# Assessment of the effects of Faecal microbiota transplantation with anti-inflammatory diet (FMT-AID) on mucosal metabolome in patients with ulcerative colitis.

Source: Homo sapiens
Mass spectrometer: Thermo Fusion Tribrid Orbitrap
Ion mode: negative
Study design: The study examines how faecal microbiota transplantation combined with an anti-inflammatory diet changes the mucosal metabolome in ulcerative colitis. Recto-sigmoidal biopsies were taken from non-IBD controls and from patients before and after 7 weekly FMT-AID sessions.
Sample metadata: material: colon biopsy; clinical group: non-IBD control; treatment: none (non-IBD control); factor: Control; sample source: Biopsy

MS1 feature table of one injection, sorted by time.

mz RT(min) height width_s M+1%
232.935 5.99 6.5e3 101 -
202.072 5.99 6.5e3 9 -
146.923 6.02 3.4e4 12 -
174.056 6.02 1.8e4 32 -
174.960 6.02 8.7e3 30 -
208.934 6.02 7.6e3 20 -
689.074 6.02 6.2e3 36 -
606.075 6.05 6.4e4 229 -
276.088 6.05 4.9e4 7 -
215.083 6.05 4.4e4 7 -
369.861 6.05 1.2e4 108 -
283.070 6.05 1.1e4 7 -
268.869 6.05 9.9e3 224 -
316.532 6.05 9.7e3 75 -
299.054 6.05 8.1e3 36 -
156.895 6.05 7.8e3 43 -
135.902 6.05 6.6e3 83 -
115.004 6.05 5.4e3 14 -
190.888 6.05 5.3e3 16 -
289.065 6.08 7.7e4 9 -
246.887 6.08 2.5e4 254 -
421.884 6.08 1.1e4 181 -
357.053 6.08 1.0e4 7 -
336.891 6.08 6.6e3 50 -
91.099 6.08 6.1e3 59 -
394.892 6.08 5.9e3 14 -
174.960 6.11 8.7e3 14 -
189.077 6.11 7.0e3 12 -
237.062 6.11 6.0e3 20 -
220.065 6.14 6.8e4 11 -
139.040 6.14 7.5e3 103 -
320.887 6.14 6.8e3 91 -
162.020 6.14 6.7e3 12 -
174.930 6.14 6.7e3 30 -
116.931 6.17 9.8e3 30 -
112.004 6.17 8.9e3 103 -
325.901 6.17 8.0e3 30 -
137.036 6.17 7.8e3 121 -
219.051 6.17 6.7e3 14 -
391.901 6.17 6.5e3 18 -
177.056 6.17 6.1e3 16 -
89.015 6.20 1.8e4 37 -
155.035 6.20 9.7e3 204 -
178.051 6.20 9.6e3 25 -
229.012 6.20 8.6e3 71 -
137.991 6.20 7.1e3 53 -
178.978 6.23 4.5e4 258 -
411.127 6.23 3.0e4 7 -
218.982 6.23 2.9e4 259 -
678.359 6.23 1.3e4 7 -
443.866 6.23 1.1e4 131 -
146.983 6.23 8.9e3 115 -
439.888 6.23 7.2e3 16 -
357.089 6.23 7.1e3 12 -
297.244 6.23 6.7e3 12 -
248.900 6.26 1.6e4 190 -
378.169 6.26 1.2e4 7 -
500.309 6.26 1.2e4 9 -
224.999 6.26 1.1e4 220 -
201.077 6.26 1.1e4 23 -
143.934 6.26 9.7e3 142 -
337.888 6.26 6.5e3 25 -
118.051 6.26 5.4e3 16 -
233.103 6.29 5.3e4 9 -
138.980 6.29 1.4e4 318 -
254.917 6.29 1.3e4 146 -
290.067 6.29 9.8e3 11 -
184.993 6.29 7.7e3 108 -
105.019 6.29 6.2e3 34 -
252.088 6.32 7.0e4 9 12
293.115 6.32 4.9e4 7 -
327.859 6.32 8.7e3 57 -
100.004 6.32 8.6e3 156 -
246.937 6.32 8.3e3 142 -
159.979 6.32 7.8e3 18 -
652.082 6.32 6.1e3 18 -
130.983 6.32 5.3e3 21 -
191.946 6.35 3.2e4 284 -
414.214 6.35 2.3e4 9 -
263.104 6.35 2.0e4 14 -
375.878 6.35 1.8e4 135 -
607.078 6.35 1.4e4 203 -
502.118 6.35 1.2e4 55 -
203.093 6.35 8.7e3 16 -
284.162 6.35 8.6e3 9 -
208.934 6.35 7.3e3 23 -
163.897 6.35 7.0e3 57 -
180.912 6.35 6.7e3 60 -
136.863 6.35 6.4e3 18 -
230.103 6.38 7.4e3 9 -
174.982 6.38 5.8e3 23 -
279.857 6.38 5.4e3 16 -
90.994 6.41 3.3e4 34 -
88.004 6.41 1.3e4 384 -
446.072 6.41 8.4e3 25 -
327.921 6.41 7.7e3 101 -
204.967 6.41 7.5e3 32 -
85.029 6.41 7.1e3 119 -
127.004 6.41 6.2e3 14 -
265.851 6.41 5.5e3 21 -
275.880 6.44 1.9e4 188 -
286.970 6.44 1.5e4 290 -
220.025 6.44 1.2e4 27 -
244.948 6.44 6.3e3 37 -
180.900 6.44 6.3e3 28 -
90.908 6.44 5.7e3 11 -
175.959 6.47 4.1e4 316 -
403.879 6.47 8.8e3 114 -
248.910 6.47 5.6e3 12 -
588.243 6.50 5.3e4 9 31
119.947 6.50 2.6e4 123 -
132.868 6.50 1.8e4 73 -
354.957 6.50 8.2e3 142 -
535.037 6.50 8.1e3 55 -
587.030 6.50 6.8e3 23 -
324.882 6.50 5.9e3 18 -
232.932 6.50 5.7e3 30 -
329.839 6.50 5.4e3 16 -
84.990 6.50 5.4e3 14 -
872.485 6.53 2.9e4 9 36
89.026 6.53 9.8e3 28 -
282.036 6.53 7.4e3 80 -
112.004 6.53 7.0e3 83 -
106.019 6.53 5.6e3 21 -
297.901 6.53 4.8e3 14 -
91.013 6.56 3.7e4 14 -
166.924 6.56 1.8e4 309 -
134.865 6.56 1.1e4 103 -
252.904 6.56 9.7e3 243 -
174.960 6.56 8.9e3 28 -
243.172 6.56 8.3e3 9 -
73.029 6.56 7.6e3 107 -
520.911 6.56 7.5e3 67 -
363.099 6.56 7.0e3 23 -
286.178 6.56 6.1e3 7 -
170.833 6.56 5.6e3 28 -
153.003 6.56 4.8e3 14 -
146.923 6.59 3.7e4 27 -
206.973 6.59 3.1e4 247 -
421.013 6.59 1.9e4 7 -
438.567 6.59 1.3e4 85 -
159.030 6.59 1.1e4 290 -
444.189 6.59 1.0e4 9 -
172.958 6.59 1.0e4 50 -
294.062 6.59 7.7e3 9 -
316.188 6.59 7.6e3 9 -
349.120 6.59 6.9e3 11 -
336.891 6.59 6.6e3 11 -
114.056 6.59 6.5e3 16 -
227.129 6.59 6.4e3 16 -
668.096 6.59 6.2e3 20 -
172.061 6.59 6.1e3 32 -
322.905 6.59 5.6e3 11 -
758.870 6.61 1.4e4 9 80
193.952 6.61 1.3e4 197 -
121.944 6.61 1.1e4 131 -
134.866 6.61 7.6e3 34 -
314.024 6.61 7.5e3 21 -
379.922 6.61 6.4e3 25 -
168.991 6.61 6.2e3 46 -
248.078 6.61 6.1e3 9 -
330.921 6.61 4.8e3 9 -
389.041 6.64 1.5e4 9 -
280.083 6.64 1.2e4 21 -
300.193 6.64 9.2e3 11 -
174.930 6.64 5.2e3 12 -
163.061 6.64 4.8e3 16 -
194.046 6.67 6.5e4 53 -
402.134 6.67 6.3e4 11 16
651.293 6.67 1.5e4 9 -
662.158 6.67 1.4e4 105 -
143.935 6.67 7.2e3 83 -
201.906 6.67 5.8e3 71 -
195.066 6.67 5.5e3 43 -
181.050 6.67 5.1e3 18 -
472.242 6.70 1.2e4 7 -
256.080 6.70 9.4e3 7 -
222.950 6.70 9.3e3 59 -
154.996 6.70 8.7e3 149 -
190.946 6.70 6.8e3 59 -
249.964 6.70 6.3e3 28 -
102.949 6.70 5.6e3 18 -
178.949 6.73 3.1e4 311 -
261.125 6.73 1.3e4 36 -
332.125 6.73 1.2e4 7 -
149.024 6.76 4.2e4 12 -
664.379 6.76 1.1e4 7 -
233.103 6.76 9.1e3 12 -
286.177 6.76 7.2e3 7 -
231.871 6.76 6.9e3 14 -
234.912 6.76 6.3e3 53 -
213.113 6.76 5.4e3 21 -
91.001 6.79 3.4e4 9 -
229.874 6.79 1.7e4 197 -
221.010 6.79 1.2e4 213 -
130.929 6.79 8.2e3 105 -
342.167 6.79 7.8e3 11 -
176.960 6.82 1.9e4 286 -
325.537 6.82 1.2e4 121 -
162.934 6.82 1.1e4 83 -
116.931 6.82 1.0e4 21 -
174.960 6.82 9.0e3 16 -
139.040 6.82 8.6e3 99 -
118.051 6.82 5.4e3 21 -
226.065 6.82 5.4e3 12 -
259.130 6.85 5.7e4 11 -
153.003 6.85 5.6e3 7 -
112.999 6.88 2.6e4 21 -
333.113 6.88 1.3e4 9 -
122.975 6.88 5.6e3 14 -
652.081 6.88 5.4e3 16 -
243.172 6.91 1.2e4 7 -
215.093 6.91 9.2e3 110 -
202.072 6.91 8.9e3 172 -
304.526 6.91 7.5e3 12 -
330.921 6.91 7.3e3 34 -
195.050 6.91 7.0e3 37 -
194.054 6.91 6.8e3 36 -
336.891 6.91 6.6e3 16 -
174.982 6.91 6.4e3 16 -
146.923 6.94 3.9e4 16 -
324.058 6.94 3.7e4 20 -
154.014 6.94 1.8e4 121 -
344.183 6.94 1.2e4 12 -
203.092 6.94 8.3e3 11 -
197.902 6.94 7.7e3 30 -
195.989 6.94 6.5e3 76 -
213.077 6.94 5.1e3 11 -
90.994 6.97 3.0e4 9 -
246.968 6.97 1.5e4 139 -
587.030 6.97 6.7e3 28 -
150.056 6.97 6.6e3 28 -
115.003 6.97 5.7e3 18 -
652.295 7.00 2.0e4 9 -
316.188 7.00 1.2e4 9 -
277.877 7.00 7.3e3 32 -
316.532 7.00 6.1e3 20 -
127.004 7.00 6.1e3 14 -
394.162 7.03 7.8e4 9 19
146.961 7.03 4.9e4 311 -
319.166 7.03 3.0e4 7 -
219.952 7.03 1.7e4 210 -
356.147 7.03 1.5e4 12 -
208.935 7.03 6.4e3 50 -
232.932 7.03 5.7e3 27 -
379.922 7.03 4.9e3 11 -
90.994 7.06 4.5e4 21 -
151.040 7.06 3.6e4 185 -
91.014 7.06 2.8e4 9 -
349.120 7.06 2.1e4 12 -
363.120 7.06 1.4e4 7 -
272.967 7.06 1.2e4 201 -
169.051 7.06 9.9e3 270 -
112.972 7.06 9.6e3 186 -
174.960 7.06 8.9e3 16 -
174.930 7.06 7.5e3 16 -
117.925 7.06 6.0e3 34 -
363.099 7.06 5.2e3 7 -
304.914 7.09 6.1e4 286 -
241.119 7.09 4.4e4 9 -
615.348 7.09 4.2e4 9 -
547.289 7.09 1.2e4 9 -
204.030 7.09 7.7e3 9 -
323.029 7.09 7.6e3 57 -
394.891 7.09 7.1e3 55 -
91.235 7.09 6.7e3 20 -
129.976 7.12 1.1e5 204 -
243.947 7.12 1.7e4 290 -
233.007 7.12 1.6e4 14 -
174.960 7.12 9.3e3 27 -
411.120 7.12 8.0e3 12 -
351.905 7.12 6.8e3 75 -
227.894 7.12 6.5e3 21 -
544.278 7.12 6.2e3 9 -
439.889 7.12 5.2e3 16 -
283.913 7.12 4.9e3 20 -
275.018 7.12 4.8e3 16 -
582.881 7.15 9.3e3 140 -
139.004 7.15 8.4e3 131 -
90.908 7.15 6.4e3 55 -
421.137 7.18 2.8e4 7 -
177.957 7.18 1.7e4 217 -
91.099 7.18 5.9e3 34 -
167.071 7.18 5.6e3 21 -
200.035 7.21 1.5e4 11 -
153.056 7.21 6.9e3 41 -
255.233 7.21 5.3e3 14 -
211.918 7.24 1.2e4 213 -
385.874 7.24 1.2e4 158 -
199.059 7.24 1.2e4 20 -
257.103 7.24 1.1e4 11 -
243.135 7.24 8.8e3 12 -
324.882 7.24 7.3e3 12 -
174.981 7.24 6.7e3 12 -
180.900 7.24 5.9e3 16 -
174.002 7.27 4.2e4 133 -
91.006 7.27 4.0e4 9 -
293.115 7.27 2.6e4 11 -
288.937 7.27 7.9e3 112 -
249.964 7.27 7.2e3 27 -
144.045 7.30 6.6e4 20 -
460.242 7.30 6.6e4 9 23
164.927 7.30 5.2e4 308 -
495.210 7.30 4.6e4 9 26
536.321 7.30 4.2e4 9 26
91.013 7.30 3.6e4 9 -
299.924 7.30 9.8e3 169 -
379.922 7.30 6.2e3 12 -
198.041 7.30 6.0e3 12 -
115.923 7.30 5.0e3 18 -
220.017 7.32 2.4e4 7 -
746.338 7.32 1.7e4 9 -
306.938 7.32 1.3e4 137 -
653.316 7.32 1.1e4 7 -
784.150 7.32 9.3e3 126 -
159.979 7.32 9.0e3 105 -
282.036 7.32 7.8e3 41 -
167.035 7.32 7.7e3 131 -
143.935 7.32 5.4e3 14 -
118.051 7.32 5.2e3 14 -
194.990 7.32 5.0e3 11 -
146.923 7.35 3.9e4 25 -
744.390 7.35 3.0e4 11 41
325.862 7.35 1.7e4 149 -
154.051 7.35 1.1e4 460 -
156.030 7.35 9.4e3 277 -
200.986 7.35 7.4e3 140 -
130.983 7.35 6.9e3 103 -
104.929 7.35 5.8e3 36 -
644.852 7.35 5.4e3 23 -
203.093 7.38 1.9e4 7 -
215.922 7.38 1.9e4 192 -
174.951 7.38 1.9e4 284 -
353.151 7.38 1.4e4 7 -
228.960 7.38 1.2e4 178 -
289.934 7.38 1.2e4 163 -
89.015 7.38 1.1e4 14 -
448.146 7.38 1.1e4 57 -
528.268 7.38 9.8e3 9 -
116.926 7.38 7.4e3 21 -
177.019 7.38 5.2e3 16 -
90.993 7.41 2.9e4 9 -
321.094 7.41 2.1e4 16 -
125.035 7.41 1.1e4 254 -
248.078 7.41 8.1e3 137 -
222.947 7.41 7.0e3 23 -
277.156 7.41 6.8e3 7 -
365.115 7.41 6.8e3 28 -
232.935 7.41 5.3e3 11 -
436.173 7.44 1.7e4 11 -
208.062 7.44 1.5e4 16 -
193.014 7.44 1.2e4 59 -
202.961 7.44 8.2e3 105 -
174.056 7.44 6.7e3 20 -
186.114 7.47 1.1e5 11 10
256.029 7.47 3.9e4 96 -
181.992 7.47 2.2e4 71 -
172.098 7.47 2.0e4 69 -
91.001 7.47 1.9e4 7 -
300.193 7.47 1.6e4 12 -
445.213 7.47 9.6e3 7 -
207.968 7.47 6.8e3 32 -
170.986 7.47 6.2e3 28 -
192.067 7.50 1.8e4 16 -
346.087 7.50 1.4e4 9 -
275.104 7.50 1.1e4 11 -
271.929 7.50 1.0e4 172 -
357.215 7.50 9.0e3 14 -
91.235 7.50 8.5e3 14 -
90.773 7.50 7.9e3 14 -
225.113 7.50 7.9e3 66 -
257.007 7.50 6.0e3 16 -
185.911 7.50 5.0e3 14 -
319.096 7.53 4.9e4 16 16
196.985 7.53 1.7e4 27 -
473.225 7.53 1.5e4 9 -
346.115 7.53 1.5e4 12 -
290.161 7.53 1.2e4 7 -
471.245 7.53 1.0e4 7 -
196.922 7.53 5.4e3 14 -
372.902 7.56 3.7e4 227 -
330.204 7.56 1.4e4 20 -
340.224 7.56 8.1e3 7 -
230.956 7.59 6.4e4 259 -
514.300 7.59 5.1e4 7 -
247.119 7.59 3.7e4 9 -
209.046 7.59 3.0e4 7 -
182.989 7.59 2.8e4 44 -
233.043 7.59 2.1e4 9 -
406.136 7.59 1.5e4 146 -
224.057 7.59 1.4e4 11 -
147.045 7.59 1.1e4 27 -
100.935 7.59 1.1e4 16 -
157.012 7.62 7.5e4 320 -
256.955 7.62 2.6e4 231 -
173.118 7.62 8.7e3 258 -
180.067 7.62 8.4e3 43 -
204.067 7.65 6.4e4 9 -
91.005 7.65 4.5e4 20 -
90.994 7.65 4.4e4 27 -
